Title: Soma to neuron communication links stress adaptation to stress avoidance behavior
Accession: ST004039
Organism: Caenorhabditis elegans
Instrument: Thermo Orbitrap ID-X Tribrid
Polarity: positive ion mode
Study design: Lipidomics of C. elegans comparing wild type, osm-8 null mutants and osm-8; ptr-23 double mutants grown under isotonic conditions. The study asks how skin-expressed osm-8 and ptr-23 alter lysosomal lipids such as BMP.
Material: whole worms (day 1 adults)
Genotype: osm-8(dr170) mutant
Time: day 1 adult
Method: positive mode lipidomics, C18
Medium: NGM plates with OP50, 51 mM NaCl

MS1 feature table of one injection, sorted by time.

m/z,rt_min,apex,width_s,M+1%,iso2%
652.4183,3.29,1.3e5,6,-,-
443.3345,3.29,1.3e5,24,-,-
661.4273,3.29,1.2e5,18,-,-
529.4254,3.31,7.3e5,9,-,-
658.4076,3.31,4.9e5,18,-,-
734.4593,3.31,2.7e5,11,-,-
527.3867,3.31,2.1e5,8,-,-
770.4599,3.31,1.9e5,20,-,-
744.4444,3.31,1.9e5,17,-,-
918.5334,3.31,1.8e5,46,-,-
872.5063,3.31,1.6e5,20,-,-
377.3261,3.31,1.6e5,46,-,-
374.2900,3.31,1.5e5,82,-,-
289.1645,3.31,1.1e5,23,-,-
632.3919,3.34,6.6e5,24,32,-
708.4447,3.34,4.2e5,11,45,-
414.3577,3.34,4.0e5,18,26,-
281.2474,3.34,2.5e5,108,-,-
393.7550,3.34,1.8e5,9,-,-
786.5032,3.36,9.0e5,9,38,31
624.3869,3.36,6.3e5,9,30,-
648.3866,3.36,3.3e5,15,43,-
432.2591,3.36,2.4e5,263,-,-
492.2802,3.36,2.0e5,263,-,-
632.8766,3.36,1.2e5,9,-,-
350.3265,3.39,1.6e5,17,-,-
550.3222,3.39,1.5e5,152,-,-
367.1727,3.39,1.2e5,17,-,-
547.3670,3.39,1.1e5,9,-,-
688.4181,3.41,4.0e5,14,36,-
393.3362,3.41,3.4e5,27,-,-
714.4339,3.41,2.5e5,17,-,-
642.3741,3.41,2.1e5,14,-,-
659.4111,3.41,1.7e5,17,-,-
504.3168,3.41,1.4e5,26,-,-
466.3011,3.41,1.3e5,14,-,-
372.2014,3.41,1.2e5,9,-,-
336.2380,3.41,1.1e5,12,-,-
378.3577,3.41,1.0e5,11,-,-
702.4336,3.44,4.6e5,15,39,-
486.3459,3.44,4.5e5,8,-,-
363.3105,3.44,1.4e5,41,-,-
430.3159,3.44,1.1e5,21,-,-
283.2631,3.44,1.1e5,71,-,-
293.2475,3.44,1.1e5,18,-,-
678.4336,3.46,5.3e5,6,52,-
367.2842,3.46,3.0e5,8,-,-
718.4660,3.46,3.0e5,9,-,-
333.2999,3.46,2.8e5,18,-,-
531.6607,3.46,2.6e5,14,82,-
310.2740,3.46,2.3e5,6,-,-
563.3449,3.46,2.3e5,9,-,-
475.3738,3.46,2.2e5,9,-,-
844.4968,3.46,1.5e5,70,-,-
848.5078,3.46,1.3e5,14,-,-
588.0431,3.46,1.2e5,14,-,-
327.1414,3.46,1.1e5,17,-,-
434.3475,3.49,7.7e5,9,25,-
506.3234,3.49,7.0e5,6,-,-
425.7749,3.49,3.6e5,8,-,-
265.2525,3.49,3.1e5,9,-,-
616.3604,3.49,2.6e5,8,-,-
740.4732,3.49,2.5e5,11,-,-
325.2009,3.49,2.5e5,140,-,-
747.4811,3.49,2.3e5,17,-,-
410.3628,3.49,2.1e5,15,-,-
888.5233,3.49,1.7e5,38,-,-
778.4489,3.49,1.6e5,11,-,-
416.3369,3.49,1.2e5,18,-,-
474.3424,3.49,1.2e5,15,-,-
458.3111,3.49,1.2e5,79,-,-
718.4286,3.49,1.2e5,41,-,-
762.4542,3.49,1.1e5,12,-,-
460.3268,3.49,1.0e5,15,-,-
716.4496,3.51,8.9e5,11,36,-
655.3983,3.51,5.3e5,8,64,-
662.9078,3.51,3.3e5,12,-,-
548.3703,3.51,3.3e5,6,-,-
650.4406,3.51,2.8e5,5,-,-
289.2737,3.51,2.5e5,14,-,-
319.2843,3.51,1.8e5,6,-,-
379.3206,3.51,1.6e5,116,-,-
710.4386,3.51,1.4e5,23,-,-
800.4713,3.51,1.3e5,12,-,-
520.3115,3.51,1.3e5,18,-,-
934.5285,3.51,1.2e5,46,-,-
382.3316,3.51,1.2e5,14,-,-
532.3113,3.51,9.9e4,11,-,-
618.3785,3.54,7.6e5,9,46,-
881.5601,3.54,2.5e5,15,74,-
588.3769,3.54,1.6e5,12,-,-
1323.8052,3.54,1.6e5,11,-,-
824.5075,3.54,1.5e5,38,-,-
397.3311,3.54,1.5e5,75,-,-
498.4153,3.54,1.4e5,36,-,-
402.3212,3.54,1.3e5,79,-,-
488.3219,3.54,1.2e5,20,-,-
472.3632,3.54,1.1e5,20,-,-
430.3525,3.54,1.1e5,23,-,-
365.3049,3.54,1.0e5,12,-,-
